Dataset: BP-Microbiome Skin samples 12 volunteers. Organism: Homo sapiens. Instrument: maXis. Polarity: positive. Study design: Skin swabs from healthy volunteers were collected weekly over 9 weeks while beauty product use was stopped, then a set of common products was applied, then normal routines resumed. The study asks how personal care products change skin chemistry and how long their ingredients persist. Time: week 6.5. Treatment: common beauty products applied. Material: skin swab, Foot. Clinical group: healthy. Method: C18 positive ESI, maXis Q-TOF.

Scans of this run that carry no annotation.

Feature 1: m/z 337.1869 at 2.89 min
| m/z | rel. int. |
|---|---|
| 91.057 | 18 |
| 136.119 | 22 |
| 139.118 | 20 |
| 140.114 | 15 |
| 143.117 | 20 |
| 156.140 | 68 |
| 159.057 | 18 |
| 159.075 | 22 |
| 161.057 | 22 |
| 163.074 | 15 |
| 165.017 | 22 |
| 166.091 | 24 |
| 171.119 | 21 |
| 199.146 | 21 |
| 202.999 | 22 |
| 208.997 | 19 |
| 217.145 | 15 |
| 221.079 | 26 |
| 227.129 | 19 |
| 269.065 | 17 |
| 272.028 | 18 |
| 278.161 | 15 |
| 307.084 | 17 |
| 308.706 | 17 |
| 316.700 | 18 |
| 334.250 | 24 |
| 335.181 | 15 |
| 337.185 | 100 |

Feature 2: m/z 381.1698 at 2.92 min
| m/z | rel. int. |
|---|---|
| 95.065 | 47 |
| 115.107 | 45 |
| 140.075 | 36 |
| 149.037 | 42 |
| 163.074 | 36 |
| 181.050 | 31 |
| 185.096 | 40 |
| 187.111 | 33 |
| 191.066 | 31 |
| 207.067 | 79 |
| 255.223 | 33 |
| 281.139 | 36 |
| 281.169 | 35 |
| 283.136 | 29 |
| 293.209 | 24 |
| 301.077 | 23 |
| 305.158 | 34 |
| 317.171 | 51 |
| 333.132 | 27 |
| 344.099 | 28 |
| 345.162 | 46 |
| 359.098 | 23 |
| 359.211 | 37 |
| 363.121 | 27 |
| 363.160 | 34 |
| 367.151 | 28 |
| 379.128 | 33 |
| 381.168 | 100 |

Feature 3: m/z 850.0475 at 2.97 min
| m/z | rel. int. |
|---|---|
| 236.961 | 23 |
| 243.146 | 27 |
| 245.947 | 27 |
| 295.146 | 27 |
| 321.922 | 32 |
| 330.055 | 28 |
| 430.065 | 23 |
| 431.943 | 52 |
| 432.208 | 27 |
| 444.909 | 27 |
| 462.895 | 23 |
| 483.255 | 23 |
| 505.147 | 25 |
| 506.171 | 25 |
| 531.174 | 26 |
| 533.175 | 28 |
| 534.170 | 25 |
| 541.116 | 24 |
| 566.116 | 30 |
| 575.148 | 28 |
| 607.235 | 26 |
| 695.993 | 34 |
| 720.124 | 23 |
| 736.179 | 29 |
| 807.999 | 100 |
| 808.998 | 23 |
| 830.225 | 23 |
| 850.053 | 36 |

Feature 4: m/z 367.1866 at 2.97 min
| m/z | rel. int. |
|---|---|
| 99.084 | 61 |
| 101.057 | 69 |
| 139.055 | 43 |
| 187.124 | 60 |
| 220.063 | 44 |
| 227.060 | 55 |
| 228.116 | 53 |
| 236.138 | 71 |
| 247.111 | 48 |
| 272.103 | 49 |
| 285.194 | 42 |
| 292.165 | 42 |
| 292.753 | 100 |
| 293.141 | 40 |
| 302.237 | 40 |
| 305.185 | 51 |
| 311.093 | 55 |
| 312.226 | 72 |
| 313.179 | 49 |
| 315.184 | 57 |
| 318.141 | 52 |
| 321.212 | 46 |
| 334.181 | 52 |
| 338.205 | 43 |
| 351.211 | 56 |
| 365.021 | 36 |
| 365.158 | 64 |
| 365.207 | 60 |

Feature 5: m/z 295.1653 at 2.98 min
| m/z | rel. int. |
|---|---|
| 121.036 | 24 |
| 139.048 | 46 |
| 142.917 | 32 |
| 145.068 | 41 |
| 155.086 | 30 |
| 161.032 | 38 |
| 161.097 | 23 |
| 173.104 | 30 |
| 181.050 | 20 |
| 200.216 | 17 |
| 203.084 | 24 |
| 203.107 | 21 |
| 204.114 | 22 |
| 211.082 | 34 |
| 221.117 | 24 |
| 222.126 | 26 |
| 228.152 | 32 |
| 233.157 | 30 |
| 237.093 | 48 |
| 239.000 | 18 |
| 253.043 | 23 |
| 261.146 | 25 |
| 262.062 | 27 |
| 267.035 | 19 |
| 267.116 | 24 |
| 277.126 | 20 |
| 277.164 | 27 |
| 295.163 | 100 |

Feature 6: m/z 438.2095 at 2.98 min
| m/z | rel. int. |
|---|---|
| 153.087 | 44 |
| 173.080 | 26 |
| 181.066 | 26 |
| 199.081 | 35 |
| 201.100 | 36 |
| 205.124 | 28 |
| 207.067 | 30 |
| 216.869 | 33 |
| 217.156 | 37 |
| 248.729 | 26 |
| 249.111 | 100 |
| 250.124 | 37 |
| 257.081 | 34 |
| 267.119 | 78 |
| 267.164 | 38 |
| 286.030 | 29 |
| 302.973 | 28 |
| 347.651 | 37 |
| 352.058 | 37 |
| 354.120 | 51 |
| 361.218 | 34 |
| 362.280 | 39 |
| 373.160 | 28 |
| 380.259 | 37 |
| 391.202 | 41 |
| 396.865 | 40 |
| 397.111 | 32 |
| 430.692 | 33 |

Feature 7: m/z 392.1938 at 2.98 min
| m/z | rel. int. |
|---|---|
| 117.091 | 14 |
| 137.063 | 14 |
| 141.166 | 12 |
| 149.024 | 29 |
| 160.059 | 12 |
| 161.062 | 18 |
| 161.128 | 14 |
| 165.035 | 14 |
| 172.063 | 19 |
| 188.053 | 12 |
| 189.063 | 14 |
| 209.117 | 18 |
| 211.094 | 12 |
| 251.073 | 14 |
| 255.093 | 12 |
| 260.099 | 16 |
| 260.148 | 100 |
| 261.087 | 13 |
| 261.158 | 22 |
| 264.106 | 14 |
| 281.176 | 14 |
| 285.116 | 13 |
| 313.144 | 14 |
| 315.202 | 18 |
| 347.148 | 12 |
| 366.081 | 18 |
| 373.202 | 16 |
| 392.192 | 52 |

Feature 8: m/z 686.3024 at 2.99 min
| m/z | rel. int. |
|---|---|
| 181.049 | 39 |
| 189.101 | 34 |
| 201.047 | 37 |
| 251.080 | 46 |
| 255.096 | 41 |
| 261.145 | 46 |
| 307.154 | 100 |
| 331.154 | 46 |
| 337.102 | 34 |
| 345.171 | 64 |
| 354.797 | 34 |
| 355.134 | 34 |
| 355.202 | 37 |
| 357.186 | 36 |
| 367.178 | 43 |
| 367.246 | 39 |
| 378.130 | 35 |
| 381.194 | 41 |
| 400.724 | 34 |
| 417.234 | 43 |
| 441.189 | 39 |
| 452.988 | 34 |
| 459.203 | 34 |
| 488.777 | 34 |
| 573.166 | 37 |
| 622.347 | 46 |
| 635.604 | 61 |
| 652.301 | 48 |

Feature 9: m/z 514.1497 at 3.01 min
| m/z | rel. int. |
|---|---|
| 108.028 | 14 |
| 140.067 | 12 |
| 149.058 | 12 |
| 153.055 | 13 |
| 167.035 | 20 |
| 177.057 | 11 |
| 181.049 | 100 |
| 181.096 | 16 |
| 182.052 | 16 |
| 184.069 | 15 |
| 199.062 | 12 |
| 200.062 | 13 |
| 201.089 | 11 |
| 261.116 | 17 |
| 264.898 | 12 |
| 267.157 | 23 |
| 299.100 | 10 |
| 307.147 | 11 |
| 308.155 | 17 |
| 332.088 | 11 |
| 343.103 | 38 |
| 344.113 | 16 |
| 361.165 | 15 |
| 369.077 | 18 |
| 409.229 | 14 |
| 430.078 | 13 |
| 443.171 | 12 |
| 452.823 | 13 |

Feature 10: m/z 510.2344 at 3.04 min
| m/z | rel. int. |
|---|---|
| 137.060 | 27 |
| 151.058 | 24 |
| 181.050 | 100 |
| 189.087 | 22 |
| 200.064 | 18 |
| 207.101 | 22 |
| 219.102 | 20 |
| 233.051 | 16 |
| 247.136 | 23 |
| 256.113 | 18 |
| 267.166 | 35 |
| 280.164 | 21 |
| 281.206 | 18 |
| 289.111 | 16 |
| 295.180 | 21 |
| 307.084 | 17 |
| 314.718 | 22 |
| 343.103 | 22 |
| 373.183 | 21 |
| 384.169 | 17 |
| 419.039 | 19 |
| 461.690 | 22 |
| 464.201 | 16 |
| 465.225 | 17 |
| 473.092 | 17 |
| 477.143 | 19 |
| 500.484 | 17 |
| 507.506 | 22 |

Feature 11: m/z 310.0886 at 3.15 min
| m/z | rel. int. |
|---|---|
| 113.132 | 18 |
| 155.079 | 19 |
| 156.053 | 17 |
| 166.076 | 17 |
| 170.072 | 22 |
| 170.104 | 20 |
| 178.080 | 25 |
| 181.083 | 20 |
| 185.136 | 17 |
| 189.070 | 23 |
| 197.053 | 18 |
| 207.099 | 25 |
| 208.130 | 25 |
| 211.078 | 17 |
| 217.101 | 30 |
| 219.079 | 18 |
| 221.094 | 19 |
| 226.067 | 19 |
| 237.098 | 39 |
| 245.098 | 42 |
| 246.105 | 17 |
| 251.130 | 24 |
| 263.107 | 100 |
| 264.113 | 31 |
| 291.101 | 55 |
| 292.103 | 22 |
| 294.183 | 18 |
| 308.153 | 17 |

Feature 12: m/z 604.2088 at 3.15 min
| m/z | rel. int. |
|---|---|
| 102.054 | 16 |
| 121.034 | 15 |
| 137.060 | 16 |
| 145.052 | 19 |
| 177.057 | 15 |
| 185.036 | 15 |
| 189.052 | 18 |
| 197.078 | 22 |
| 205.081 | 18 |
| 228.131 | 16 |
| 285.137 | 25 |
| 286.077 | 15 |
| 287.087 | 16 |
| 304.064 | 15 |
| 307.150 | 20 |
| 308.053 | 16 |
| 312.135 | 20 |
| 313.169 | 15 |
| 337.084 | 17 |
| 338.063 | 22 |
| 351.167 | 18 |
| 399.110 | 19 |
| 442.150 | 16 |
| 456.375 | 18 |
| 482.181 | 15 |
| 541.135 | 17 |
| 601.333 | 16 |
| 604.211 | 100 |

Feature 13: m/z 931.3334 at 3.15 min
| m/z | rel. int. |
|---|---|
| 165.032 | 6 |
| 185.039 | 8 |
| 241.008 | 9 |
| 265.105 | 11 |
| 267.108 | 6 |
| 297.140 | 7 |
| 300.949 | 6 |
| 301.184 | 9 |
| 328.190 | 7 |
| 331.125 | 6 |
| 349.165 | 6 |
| 352.176 | 6 |
| 353.189 | 8 |
| 383.080 | 6 |
| 385.093 | 6 |
| 440.130 | 7 |
| 444.167 | 8 |
| 473.152 | 8 |
| 572.191 | 8 |
| 598.238 | 6 |
| 599.252 | 9 |
| 603.206 | 100 |
| 604.212 | 45 |
| 605.203 | 18 |
| 627.187 | 7 |
| 677.153 | 7 |
| 759.314 | 7 |
| 921.986 | 7 |

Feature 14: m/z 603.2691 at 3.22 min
| m/z | rel. int. |
|---|---|
| 170.969 | 85 |
| 179.068 | 100 |
| 179.108 | 76 |
| 185.079 | 65 |
| 202.049 | 60 |
| 209.089 | 72 |
| 239.069 | 59 |
| 267.067 | 78 |
| 273.170 | 65 |
| 282.053 | 85 |
| 313.162 | 62 |
| 343.118 | 76 |
| 352.125 | 60 |
| 374.132 | 65 |
| 393.155 | 82 |
| 401.114 | 85 |
| 425.134 | 69 |
| 441.148 | 60 |
| 448.190 | 66 |
| 459.114 | 82 |
| 461.285 | 62 |
| 471.079 | 79 |
| 489.991 | 60 |
| 518.129 | 60 |
| 562.734 | 81 |
| 575.048 | 62 |
| 601.283 | 74 |
| 601.317 | 60 |

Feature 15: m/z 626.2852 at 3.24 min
| m/z | rel. int. |
|---|---|
| 107.052 | 57 |
| 131.049 | 36 |
| 136.080 | 49 |
| 149.058 | 47 |
| 163.074 | 45 |
| 187.043 | 36 |
| 237.093 | 51 |
| 248.986 | 37 |
| 249.062 | 69 |
| 279.133 | 42 |
| 285.177 | 36 |
| 297.149 | 43 |
| 299.079 | 50 |
| 307.147 | 42 |
| 309.171 | 55 |
| 315.159 | 100 |
| 316.219 | 63 |
| 341.254 | 43 |
| 366.234 | 38 |
| 429.171 | 43 |
| 445.182 | 49 |
| 446.911 | 59 |
| 479.139 | 38 |
| 513.271 | 53 |
| 544.326 | 40 |
| 589.240 | 38 |
| 603.137 | 41 |
| 612.360 | 38 |

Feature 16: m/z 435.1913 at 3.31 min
| m/z | rel. int. |
|---|---|
| 100.963 | 5 |
| 107.048 | 34 |
| 108.052 | 5 |
| 121.039 | 4 |
| 133.064 | 4 |
| 133.066 | 7 |
| 139.051 | 36 |
| 140.053 | 14 |
| 141.057 | 5 |
| 147.082 | 7 |
| 147.188 | 5 |
| 167.063 | 6 |
| 191.118 | 5 |
| 235.095 | 6 |
| 237.157 | 4 |
| 273.124 | 7 |
| 305.995 | 4 |
| 307.147 | 5 |
| 311.118 | 4 |
| 323.125 | 5 |
| 357.810 | 5 |
| 372.173 | 5 |
| 373.194 | 5 |
| 380.251 | 5 |
| 381.225 | 6 |
| 400.696 | 6 |
| 415.142 | 5 |
| 435.192 | 100 |

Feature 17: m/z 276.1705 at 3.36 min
| m/z | rel. int. |
|---|---|
| 95.061 | 41 |
| 128.862 | 3 |
| 130.070 | 21 |
| 137.000 | 26 |
| 138.126 | 33 |
| 140.067 | 10 |
| 172.096 | 17 |
| 173.151 | 22 |
| 188.142 | 21 |
| 189.131 | 23 |
| 191.085 | 24 |
| 198.132 | 34 |
| 213.095 | 25 |
| 221.153 | 21 |
| 230.156 | 21 |
| 232.176 | 100 |
| 232.878 | 6 |
| 233.130 | 25 |
| 233.197 | 28 |
| 234.139 | 9 |
| 250.098 | 31 |
| 257.139 | 25 |
| 257.209 | 12 |
| 257.244 | 13 |
| 269.290 | 3 |
| 273.075 | 25 |
| 276.168 | 28 |

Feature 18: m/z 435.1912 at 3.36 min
| m/z | rel. int. |
|---|---|
| 89.057 | 48 |
| 127.076 | 43 |
| 137.060 | 40 |
| 140.077 | 47 |
| 149.060 | 52 |
| 163.104 | 40 |
| 167.067 | 100 |
| 177.089 | 46 |
| 177.110 | 42 |
| 181.051 | 60 |
| 182.046 | 51 |
| 187.004 | 54 |
| 195.102 | 38 |
| 196.086 | 41 |
| 197.774 | 41 |
| 205.123 | 38 |
| 211.097 | 71 |
| 233.077 | 49 |
| 249.111 | 97 |
| 280.157 | 43 |
| 288.216 | 43 |
| 318.943 | 43 |
| 343.980 | 43 |
| 344.124 | 43 |
| 353.181 | 50 |
| 356.957 | 46 |
| 401.161 | 46 |
| 417.152 | 43 |

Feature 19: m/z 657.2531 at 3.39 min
| m/z | rel. int. |
|---|---|
| 123.079 | 21 |
| 125.058 | 17 |
| 140.067 | 24 |
| 181.050 | 100 |
| 233.054 | 24 |
| 234.076 | 26 |
| 263.115 | 23 |
| 265.082 | 16 |
| 277.087 | 18 |
| 277.117 | 21 |
| 281.073 | 23 |
| 289.967 | 26 |
| 318.127 | 16 |
| 343.103 | 19 |
| 343.155 | 29 |
| 346.992 | 26 |
| 395.219 | 19 |
| 404.297 | 16 |
| 432.175 | 22 |
| 444.121 | 16 |
| 451.364 | 17 |
| 487.135 | 19 |
| 487.183 | 17 |
| 493.027 | 19 |
| 507.366 | 19 |
| 571.863 | 18 |
| 589.209 | 21 |
| 628.731 | 28 |

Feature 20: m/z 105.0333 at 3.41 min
| m/z | rel. int. |
|---|---|
| 95.051 | 21 |
| 105.035 | 100 |

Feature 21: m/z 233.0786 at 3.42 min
| m/z | rel. int. |
|---|---|
| 86.033 | 7 |
| 123.081 | 5 |
| 125.034 | 7 |
| 143.100 | 8 |
| 161.906 | 5 |
| 165.065 | 8 |
| 173.083 | 9 |
| 175.087 | 7 |
| 183.945 | 4 |
| 187.091 | 8 |
| 193.771 | 12 |
| 199.137 | 5 |
| 216.044 | 6 |
| 222.100 | 7 |
| 230.243 | 8 |
| 233.080 | 100 |

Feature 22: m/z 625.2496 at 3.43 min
| m/z | rel. int. |
|---|---|
| 107.986 | 56 |
| 119.072 | 50 |
| 136.080 | 46 |
| 149.031 | 56 |
| 166.093 | 62 |
| 169.045 | 44 |
| 173.075 | 46 |
| 181.046 | 95 |
| 182.060 | 56 |
| 207.098 | 50 |
| 234.924 | 42 |
| 253.081 | 47 |
| 265.137 | 49 |
| 266.177 | 49 |
| 286.104 | 44 |
| 288.946 | 47 |
| 300.084 | 44 |
| 343.116 | 47 |
| 352.938 | 72 |
| 369.153 | 60 |
| 385.249 | 46 |
| 498.951 | 47 |
| 569.355 | 56 |
| 577.085 | 64 |
| 582.321 | 44 |
| 622.013 | 100 |
| 622.193 | 50 |
| 623.066 | 67 |

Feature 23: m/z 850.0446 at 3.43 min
| m/z | rel. int. |
|---|---|
| 205.052 | 26 |
| 230.144 | 24 |
| 252.111 | 27 |
| 253.052 | 28 |
| 288.976 | 33 |
| 298.918 | 25 |
| 299.929 | 34 |
| 335.189 | 29 |
| 364.064 | 33 |
| 389.133 | 29 |
| 413.046 | 23 |
| 431.946 | 26 |
| 465.212 | 29 |
| 469.277 | 30 |
| 491.241 | 24 |
| 500.248 | 25 |
| 535.314 | 27 |
| 544.956 | 26 |
| 575.185 | 28 |
| 599.870 | 34 |
| 655.977 | 30 |
| 669.348 | 24 |
| 690.925 | 25 |
| 772.512 | 40 |
| 808.000 | 100 |
| 809.012 | 27 |
| 813.339 | 26 |
| 848.487 | 37 |

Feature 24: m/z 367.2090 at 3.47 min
| m/z | rel. int. |
|---|---|
| 83.052 | 34 |
| 101.065 | 30 |
| 149.980 | 27 |
| 153.065 | 66 |
| 157.089 | 29 |
| 157.118 | 26 |
| 165.055 | 41 |
| 170.099 | 25 |
| 175.082 | 25 |
| 180.072 | 35 |
| 183.105 | 41 |
| 223.132 | 37 |
| 233.112 | 36 |
| 251.126 | 94 |
| 252.130 | 34 |
| 262.152 | 41 |
| 265.044 | 30 |
| 291.157 | 25 |
| 295.033 | 29 |
| 309.178 | 29 |
| 325.057 | 33 |
| 333.183 | 32 |
| 335.192 | 35 |
| 349.102 | 29 |
| 350.203 | 38 |
| 365.135 | 25 |
| 365.194 | 24 |
| 367.213 | 100 |

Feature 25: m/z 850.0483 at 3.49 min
| m/z | rel. int. |
|---|---|
| 157.098 | 28 |
| 239.087 | 21 |
| 293.131 | 21 |
| 293.182 | 27 |
| 313.112 | 22 |
| 321.936 | 25 |
| 330.192 | 21 |
| 360.108 | 21 |
| 374.124 | 30 |
| 405.201 | 23 |
| 409.961 | 28 |
| 448.228 | 26 |
| 454.953 | 30 |
| 460.990 | 27 |
| 487.289 | 23 |
| 513.870 | 26 |
| 654.181 | 25 |
| 663.529 | 22 |
| 675.974 | 28 |
| 677.029 | 23 |
| 699.880 | 22 |
| 711.095 | 27 |
| 736.007 | 22 |
| 785.229 | 26 |
| 808.003 | 100 |
| 837.234 | 22 |
| 839.381 | 25 |
| 850.057 | 24 |

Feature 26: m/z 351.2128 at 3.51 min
| m/z | rel. int. |
|---|---|
| 151.070 | 28 |
| 181.080 | 21 |
| 191.102 | 35 |
| 194.087 | 32 |
| 195.096 | 49 |
| 211.123 | 30 |
| 211.146 | 16 |
| 227.207 | 26 |
| 235.100 | 50 |
| 249.093 | 46 |
| 270.950 | 31 |
| 289.203 | 46 |
| 297.164 | 41 |
| 311.044 | 19 |
| 311.191 | 33 |
| 314.211 | 32 |
| 315.770 | 11 |
| 329.192 | 26 |
| 333.194 | 33 |
| 333.292 | 37 |
| 334.207 | 15 |
| 335.207 | 57 |
| 349.177 | 31 |
| 349.203 | 29 |
| 351.218 | 100 |

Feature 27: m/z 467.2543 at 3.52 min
| m/z | rel. int. |
|---|---|
| 122.141 | 48 |
| 125.070 | 44 |
| 147.077 | 46 |
| 153.058 | 45 |
| 165.093 | 57 |
| 195.096 | 50 |
| 201.123 | 35 |
| 207.096 | 43 |
| 231.055 | 34 |
| 236.090 | 41 |
| 236.157 | 33 |
| 257.034 | 33 |
| 298.155 | 33 |
| 307.147 | 31 |
| 310.077 | 45 |
| 313.017 | 58 |
| 322.193 | 36 |
| 351.174 | 35 |
| 363.697 | 36 |
| 371.897 | 30 |
| 379.047 | 33 |
| 380.135 | 40 |
| 415.166 | 36 |
| 431.291 | 36 |
| 439.270 | 31 |
| 447.193 | 30 |
| 465.264 | 34 |
| 467.254 | 100 |

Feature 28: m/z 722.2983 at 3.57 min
| m/z | rel. int. |
|---|---|
| 84.080 | 13 |
| 152.019 | 19 |
| 163.074 | 17 |
| 181.051 | 100 |
| 182.052 | 19 |
| 183.051 | 13 |
| 203.118 | 13 |
| 220.113 | 13 |
| 221.123 | 16 |
| 253.087 | 17 |
| 288.243 | 15 |
| 294.112 | 19 |
| 299.853 | 18 |
| 313.091 | 15 |
| 325.090 | 15 |
| 343.105 | 44 |
| 351.178 | 22 |
| 353.170 | 16 |
| 363.200 | 20 |
| 369.169 | 13 |
| 383.199 | 16 |
| 412.085 | 15 |
| 423.225 | 13 |
| 440.934 | 17 |
| 468.262 | 17 |
| 476.154 | 17 |
| 616.346 | 15 |
| 653.388 | 13 |

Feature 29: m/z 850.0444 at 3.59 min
| m/z | rel. int. |
|---|---|
| 140.065 | 30 |
| 155.887 | 59 |
| 209.077 | 49 |
| 242.907 | 58 |
| 283.095 | 38 |
| 307.196 | 40 |
| 319.938 | 28 |
| 345.143 | 28 |
| 347.081 | 30 |
| 379.132 | 30 |
| 410.154 | 31 |
| 431.980 | 46 |
| 451.065 | 33 |
| 453.949 | 35 |
| 477.052 | 43 |
| 497.035 | 34 |
| 517.102 | 31 |
| 675.976 | 30 |
| 694.023 | 35 |
| 736.438 | 52 |
| 754.807 | 30 |
| 777.410 | 32 |
| 783.720 | 33 |
| 786.048 | 30 |
| 789.993 | 38 |
| 808.003 | 100 |
| 809.008 | 67 |
| 830.460 | 31 |

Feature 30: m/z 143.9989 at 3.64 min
| m/z | rel. int. |
|---|---|
| 84.961 | 49 |
| 88.023 | 49 |
| 100.034 | 51 |
| 102.033 | 100 |
| 106.010 | 13 |
| 121.864 | 56 |
| 122.137 | 46 |
| 126.998 | 42 |

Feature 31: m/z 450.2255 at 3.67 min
| m/z | rel. int. |
|---|---|
| 137.123 | 82 |
| 157.083 | 50 |
| 167.133 | 56 |
| 209.071 | 72 |
| 228.130 | 94 |
| 239.083 | 82 |
| 241.107 | 62 |
| 261.065 | 57 |
| 267.164 | 92 |
| 274.921 | 58 |
| 277.157 | 86 |
| 287.137 | 72 |
| 333.197 | 61 |
| 338.106 | 69 |
| 340.189 | 85 |
| 351.215 | 60 |
| 353.203 | 56 |
| 363.204 | 100 |
| 369.237 | 60 |
| 373.228 | 49 |
| 398.248 | 69 |
| 407.112 | 61 |
| 413.215 | 74 |
| 413.252 | 47 |
| 414.186 | 51 |
| 415.206 | 60 |
| 416.198 | 60 |
| 432.021 | 76 |

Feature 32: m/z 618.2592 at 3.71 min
| m/z | rel. int. |
|---|---|
| 93.046 | 20 |
| 123.112 | 23 |
| 159.113 | 25 |
| 164.104 | 21 |
| 166.063 | 28 |
| 198.076 | 21 |
| 199.109 | 20 |
| 206.981 | 25 |
| 207.070 | 36 |
| 219.088 | 30 |
| 229.044 | 25 |
| 231.064 | 28 |
| 249.121 | 27 |
| 265.105 | 32 |
| 265.144 | 27 |
| 283.099 | 22 |
| 309.171 | 20 |
| 321.116 | 23 |
| 331.074 | 21 |
| 331.957 | 23 |
| 353.125 | 22 |
| 449.225 | 26 |
| 493.116 | 20 |
| 502.176 | 22 |
| 515.223 | 26 |
| 516.424 | 23 |
| 615.349 | 21 |
| 618.258 | 100 |

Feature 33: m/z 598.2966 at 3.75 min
| m/z | rel. int. |
|---|---|
| 86.096 | 24 |
| 147.113 | 25 |
| 166.058 | 26 |
| 169.045 | 31 |
| 183.102 | 27 |
| 184.074 | 66 |
| 185.073 | 29 |
| 209.146 | 27 |
| 211.049 | 24 |
| 217.130 | 26 |
| 235.095 | 27 |
| 259.164 | 31 |
| 321.113 | 37 |
| 341.250 | 26 |
| 342.048 | 29 |
| 345.143 | 29 |
| 354.052 | 34 |
| 375.174 | 24 |
| 401.162 | 25 |
| 407.216 | 28 |
| 447.269 | 24 |
| 450.145 | 24 |
| 514.858 | 32 |
| 539.674 | 39 |
| 584.338 | 34 |
| 595.338 | 24 |
| 595.447 | 36 |
| 598.292 | 100 |

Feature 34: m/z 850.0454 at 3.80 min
| m/z | rel. int. |
|---|---|
| 241.166 | 30 |
| 249.109 | 30 |
| 271.078 | 24 |
| 291.207 | 33 |
| 299.179 | 25 |
| 305.164 | 28 |
| 307.046 | 35 |
| 310.101 | 29 |
| 329.142 | 27 |
| 348.972 | 38 |
| 349.195 | 35 |
| 357.145 | 37 |
| 419.039 | 25 |
| 435.109 | 31 |
| 438.250 | 26 |
| 489.247 | 33 |
| 507.245 | 26 |
| 533.981 | 28 |
| 551.309 | 34 |
| 581.156 | 34 |
| 583.996 | 31 |
| 585.227 | 34 |
| 612.728 | 28 |
| 675.975 | 26 |
| 730.123 | 24 |
| 801.348 | 27 |
| 808.000 | 100 |
| 844.242 | 33 |

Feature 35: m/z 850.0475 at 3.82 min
| m/z | rel. int. |
|---|---|
| 145.109 | 25 |
| 149.066 | 27 |
| 167.071 | 28 |
| 208.107 | 25 |
| 245.015 | 23 |
| 287.997 | 24 |
| 295.095 | 29 |
| 297.929 | 23 |
| 305.161 | 23 |
| 342.107 | 27 |
| 342.191 | 40 |
| 365.431 | 43 |
| 385.210 | 24 |
| 431.113 | 24 |
| 467.329 | 31 |
| 492.185 | 25 |
| 507.961 | 31 |
| 587.186 | 24 |
| 617.156 | 23 |
| 675.967 | 41 |
| 744.092 | 32 |
| 769.201 | 23 |
| 773.248 | 30 |
| 808.001 | 100 |
| 809.023 | 55 |
| 810.004 | 50 |
| 825.998 | 26 |
| 850.041 | 31 |

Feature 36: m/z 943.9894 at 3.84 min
| m/z | rel. int. |
|---|---|
| 105.067 | 14 |
| 194.048 | 12 |
| 263.089 | 13 |
| 345.128 | 13 |
| 361.127 | 15 |
| 364.949 | 15 |
| 384.184 | 13 |
| 391.899 | 16 |
| 395.662 | 13 |
| 401.086 | 13 |
| 401.751 | 12 |
| 430.032 | 20 |
| 435.251 | 23 |
| 449.171 | 15 |
| 455.076 | 21 |
| 460.917 | 14 |
| 535.186 | 14 |
| 543.760 | 14 |
| 551.174 | 13 |
| 629.245 | 16 |
| 641.249 | 13 |
| 724.238 | 13 |
| 829.143 | 17 |
| 846.300 | 15 |
| 860.284 | 21 |
| 887.403 | 13 |
| 910.217 | 19 |
| 943.991 | 100 |

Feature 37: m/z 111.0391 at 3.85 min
| m/z | rel. int. |
|---|---|
| 74.984 | 90 |
| 87.002 | 89 |
| 88.025 | 100 |
| 96.005 | 63 |
| 97.030 | 76 |

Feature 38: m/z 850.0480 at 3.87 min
| m/z | rel. int. |
|---|---|
| 134.063 | 31 |
| 234.915 | 35 |
| 243.136 | 39 |
| 301.073 | 41 |
| 306.089 | 30 |
| 341.081 | 36 |
| 418.823 | 31 |
| 434.210 | 31 |
| 462.998 | 36 |
| 465.277 | 39 |
| 481.199 | 32 |
| 503.156 | 40 |
| 574.090 | 32 |
| 619.350 | 36 |
| 635.972 | 29 |
| 653.236 | 36 |
| 659.234 | 35 |
| 679.161 | 29 |
| 703.318 | 38 |
| 718.407 | 30 |
| 727.237 | 30 |
| 807.878 | 35 |
| 807.989 | 100 |
| 808.034 | 69 |
| 809.005 | 81 |
| 809.110 | 35 |
| 810.006 | 30 |
| 848.256 | 34 |

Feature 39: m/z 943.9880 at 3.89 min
| m/z | rel. int. |
|---|---|
| 191.071 | 25 |
| 207.067 | 25 |
| 234.976 | 32 |
| 261.148 | 31 |
| 272.100 | 32 |
| 277.081 | 27 |
| 278.088 | 43 |
| 294.054 | 39 |
| 309.132 | 28 |
| 323.096 | 31 |
| 359.203 | 37 |
| 367.120 | 28 |
| 384.106 | 27 |
| 389.239 | 31 |
| 390.102 | 33 |
| 427.139 | 32 |
| 441.243 | 24 |
| 480.318 | 25 |
| 490.198 | 32 |
| 534.257 | 36 |
| 536.129 | 24 |
| 539.277 | 26 |
| 611.160 | 31 |
| 631.520 | 27 |
| 673.237 | 28 |
| 690.225 | 28 |
| 844.641 | 25 |
| 943.997 | 100 |

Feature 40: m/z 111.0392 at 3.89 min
| m/z | rel. int. |
|---|---|
| 74.975 | 37 |
| 87.003 | 37 |
| 88.022 | 54 |
| 97.031 | 42 |
| 99.013 | 100 |
| 111.036 | 37 |

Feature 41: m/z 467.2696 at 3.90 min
| m/z | rel. int. |
|---|---|
| 97.099 | 24 |
| 102.050 | 23 |
| 105.069 | 27 |
| 109.063 | 22 |
| 139.048 | 23 |
| 176.080 | 25 |
| 199.126 | 21 |
| 215.145 | 27 |
| 217.147 | 25 |
| 223.132 | 38 |
| 252.165 | 24 |
| 302.050 | 25 |
| 313.179 | 25 |
| 348.037 | 21 |
| 357.198 | 23 |
| 368.245 | 21 |
| 399.245 | 23 |
| 414.231 | 21 |
| 424.211 | 23 |
| 430.217 | 23 |
| 431.230 | 65 |
| 431.278 | 27 |
| 433.257 | 23 |
| 448.257 | 21 |
| 450.503 | 36 |
| 458.973 | 25 |
| 465.256 | 46 |
| 467.272 | 100 |

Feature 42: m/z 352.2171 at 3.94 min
| m/z | rel. int. |
|---|---|
| 82.074 | 39 |
| 151.106 | 13 |
| 170.099 | 41 |
| 189.125 | 34 |
| 206.061 | 50 |
| 209.152 | 39 |
| 248.061 | 33 |
| 249.111 | 50 |
| 251.086 | 36 |
| 253.153 | 44 |
| 295.197 | 30 |
| 296.133 | 35 |
| 314.221 | 48 |
| 322.057 | 45 |
| 333.206 | 26 |
| 337.142 | 23 |
| 337.219 | 32 |
| 337.259 | 20 |
| 352.219 | 100 |

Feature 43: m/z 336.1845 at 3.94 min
| m/z | rel. int. |
|---|---|
| 119.084 | 89 |
| 166.086 | 69 |
| 169.117 | 54 |
| 189.133 | 61 |
| 201.154 | 62 |
| 209.163 | 100 |
| 213.057 | 80 |
| 237.089 | 66 |
| 253.185 | 58 |
| 265.208 | 86 |
| 276.951 | 44 |
| 290.173 | 68 |
| 292.131 | 62 |
| 300.680 | 8 |
| 313.921 | 68 |
| 317.085 | 70 |
| 329.105 | 73 |
| 334.319 | 42 |

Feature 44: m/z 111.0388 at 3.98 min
| m/z | rel. int. |
|---|---|
| 74.972 | 21 |
| 88.025 | 97 |
| 90.005 | 100 |
| 97.029 | 63 |
| 97.044 | 87 |
| 99.015 | 80 |
| 99.937 | 49 |

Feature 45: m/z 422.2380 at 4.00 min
| m/z | rel. int. |
|---|---|
| 98.117 | 26 |
| 125.094 | 33 |
| 142.096 | 28 |
| 171.101 | 25 |
| 179.073 | 26 |
| 211.132 | 28 |
| 217.142 | 26 |
| 227.127 | 61 |
| 241.045 | 27 |
| 243.137 | 32 |
| 244.123 | 25 |
| 245.138 | 69 |
| 251.036 | 31 |
| 297.119 | 29 |
| 305.216 | 27 |
| 328.158 | 33 |
| 349.243 | 28 |
| 354.011 | 26 |
| 370.174 | 28 |
| 370.204 | 29 |
| 375.197 | 29 |
| 385.231 | 27 |
| 385.290 | 24 |
| 387.204 | 100 |
| 388.223 | 40 |
| 403.258 | 24 |
| 405.204 | 27 |
| 406.226 | 34 |

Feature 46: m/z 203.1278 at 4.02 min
| m/z | rel. int. |
|---|---|
| 90.054 | 55 |
| 97.103 | 61 |
| 113.958 | 45 |
| 159.105 | 37 |
| 162.007 | 62 |
| 163.003 | 100 |
| 169.115 | 36 |
| 180.019 | 90 |
| 187.032 | 57 |
| 187.162 | 40 |
| 203.124 | 62 |

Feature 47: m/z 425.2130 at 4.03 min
| m/z | rel. int. |
|---|---|
| 113.056 | 60 |
| 123.041 | 81 |
| 127.074 | 57 |
| 155.113 | 76 |
| 156.118 | 78 |
| 167.107 | 63 |
| 172.109 | 78 |
| 179.073 | 78 |
| 181.082 | 60 |
| 191.115 | 58 |
| 196.058 | 64 |
| 199.093 | 69 |
| 209.083 | 89 |
| 217.124 | 65 |
| 223.150 | 71 |
| 239.102 | 74 |
| 265.134 | 49 |
| 279.149 | 72 |
| 289.084 | 64 |
| 293.202 | 58 |
| 295.347 | 58 |
| 297.147 | 100 |
| 336.004 | 49 |
| 344.833 | 49 |
| 357.235 | 86 |
| 372.250 | 57 |
| 407.202 | 64 |
| 423.224 | 76 |

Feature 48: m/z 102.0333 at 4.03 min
| m/z | rel. int. |
|---|---|
| 88.023 | 100 |
| 100.028 | 53 |

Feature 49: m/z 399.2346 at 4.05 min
| m/z | rel. int. |
|---|---|
| 97.062 | 20 |
| 102.092 | 27 |
| 117.093 | 29 |
| 150.096 | 25 |
| 153.095 | 31 |
| 163.076 | 27 |
| 215.081 | 21 |
| 217.142 | 39 |
| 222.117 | 21 |
| 241.141 | 35 |
| 255.115 | 23 |
| 264.193 | 28 |
| 265.144 | 26 |
| 301.180 | 29 |
| 306.948 | 24 |
| 331.208 | 24 |
| 337.197 | 20 |
| 338.227 | 24 |
| 339.087 | 42 |
| 342.706 | 21 |
| 363.261 | 25 |
| 365.233 | 25 |
| 380.255 | 30 |
| 381.232 | 25 |
| 383.207 | 22 |
| 383.269 | 25 |
| 384.219 | 21 |
| 399.238 | 100 |

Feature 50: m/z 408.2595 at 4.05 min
| m/z | rel. int. |
|---|---|
| 109.103 | 35 |
| 139.048 | 34 |
| 147.082 | 51 |
| 151.079 | 49 |
| 156.080 | 38 |
| 158.962 | 41 |
| 169.092 | 34 |
| 171.103 | 43 |
| 176.075 | 45 |
| 177.160 | 43 |
| 181.085 | 46 |
| 199.118 | 42 |
| 202.080 | 34 |
| 203.147 | 36 |
| 207.130 | 43 |
| 213.112 | 50 |
| 217.139 | 48 |
| 245.140 | 34 |
| 253.153 | 34 |
| 261.180 | 39 |
| 265.160 | 40 |
| 327.082 | 38 |
| 333.106 | 49 |
| 343.181 | 47 |
| 356.210 | 35 |
| 373.221 | 100 |
| 374.220 | 82 |
| 393.223 | 43 |

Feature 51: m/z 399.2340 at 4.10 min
| m/z | rel. int. |
|---|---|
| 76.043 | 33 |
| 125.030 | 18 |
| 155.066 | 23 |
| 167.074 | 30 |
| 183.097 | 22 |
| 193.119 | 23 |
| 202.156 | 29 |
| 209.120 | 33 |
| 221.147 | 23 |
| 225.123 | 23 |
| 251.102 | 5 |
| 269.147 | 23 |
| 275.208 | 13 |
| 305.206 | 20 |
| 331.208 | 15 |
| 339.204 | 20 |
| 346.204 | 23 |
| 347.181 | 20 |
| 349.251 | 11 |
| 349.730 | 19 |
| 365.192 | 25 |
| 370.074 | 25 |
| 370.143 | 35 |
| 379.193 | 23 |
| 381.205 | 21 |
| 397.198 | 15 |
| 397.241 | 24 |
| 399.237 | 100 |
